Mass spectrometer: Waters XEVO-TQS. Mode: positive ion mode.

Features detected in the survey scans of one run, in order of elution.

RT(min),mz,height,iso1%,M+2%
0.14,761.067,1.2e7,-,-
0.14,488.197,1.2e7,-,-
0.19,325.985,1.1e7,-,-
0.19,834.546,1.1e7,-,-
0.23,326.561,1.4e7,-,-
0.28,612.441,1.2e7,-,-
0.32,415.222,1.4e7,-,-
0.35,757.355,1.3e7,-,-
0.37,760.939,1.5e7,-,-
0.39,180.983,1.2e7,-,-
0.42,415.030,1.4e7,-,-
0.44,239.754,1.4e7,-,-
0.46,686.883,1.5e7,-,-
0.48,686.947,1.5e7,-,-
0.48,348.839,1.3e7,-,-
0.48,402.548,1.2e7,-,-
0.51,180.983,1.2e7,-,-
0.53,834.546,1.2e7,-,-
0.58,569.939,1.2e7,-,-
0.60,535.501,1.3e7,-,-
0.62,686.691,1.7e7,-,-
0.62,686.755,1.5e7,-,-
0.62,402.548,1.3e7,-,-
0.64,415.158,2.6e7,-,-
0.64,415.094,2.4e7,-,-
0.64,414.838,2.2e7,-,-
0.64,415.222,2.2e7,-,-
0.64,415.286,2.0e7,-,-
0.64,414.902,2.0e7,-,-
0.64,414.966,2.0e7,-,-
0.64,687.075,1.4e7,-,-
0.64,503.047,1.2e7,-,-
0.65,541.902,1.7e7,-,-
0.65,612.441,1.5e7,-,-
0.74,144.811,2.0e7,-,-
0.74,145.131,1.9e7,-,-
0.74,536.269,1.6e7,-,-
0.74,536.333,1.6e7,-,-
0.74,370.860,1.6e7,-,-
0.76,371.308,2.4e7,-,-
0.76,371.052,2.0e7,-,-
0.76,370.988,1.9e7,-,-
0.76,538.830,1.5e7,-,-
0.76,760.747,1.5e7,-,-
0.76,761.067,1.5e7,-,-
0.76,371.372,1.5e7,-,-
0.76,687.139,1.4e7,-,-
0.78,761.131,1.6e7,-,-
0.79,181.239,3.5e7,-,-
0.79,180.663,3.0e7,-,-
0.79,181.303,2.5e7,-,-
0.79,179.382,1.9e7,-,-
0.81,180.791,3.4e7,-,-
0.81,180.727,3.3e7,-,-
0.81,179.318,3.1e7,-,-
0.81,270.290,2.8e7,-,-
0.81,180.599,2.7e7,-,-
0.81,269.394,2.7e7,-,-
0.81,262.864,2.1e7,-,-
0.81,263.120,2.1e7,-,-
0.81,180.535,1.9e7,-,-
0.81,268.370,1.8e7,-,-
0.81,262.736,1.7e7,-,-
0.81,269.074,1.6e7,-,-
0.81,268.818,1.5e7,-,-
0.81,262.544,1.5e7,-,-
0.81,162.225,1.3e7,-,-
0.81,263.248,1.2e7,-,-
0.81,344.614,1.1e7,-,-
0.81,344.678,1.0e7,-,-
0.83,178.550,2.5e7,-,-
0.83,252.941,2.3e7,-,-
0.83,262.992,2.2e7,-,-
0.83,262.672,1.8e7,-,-
0.83,251.149,1.8e7,-,-
0.83,253.133,1.8e7,-,-
0.83,262.928,1.8e7,-,-
0.83,271.635,1.8e7,-,-
0.83,262.800,1.8e7,-,-
0.83,271.827,1.8e7,-,-
0.83,263.056,1.7e7,-,-
0.83,262.608,1.6e7,-,-
0.83,271.955,1.6e7,-,-
0.83,268.882,1.6e7,-,-
0.83,268.946,1.5e7,-,-
0.83,162.097,1.5e7,-,-
0.83,272.019,1.4e7,-,-
0.83,269.138,1.4e7,-,-
0.83,271.571,1.3e7,-,-
0.83,268.562,1.3e7,-,-
0.83,268.626,1.3e7,-,-
0.83,268.690,1.2e7,-,-
0.83,161.649,1.2e7,-,-
0.83,262.480,1.2e7,-,-
0.83,344.934,1.2e7,-,-
0.83,345.062,1.2e7,-,-
0.83,269.266,1.1e7,-,-
0.83,270.418,1.1e7,-,-
0.85,267.410,3.6e7,-,-
0.85,250.829,2.1e7,-,-
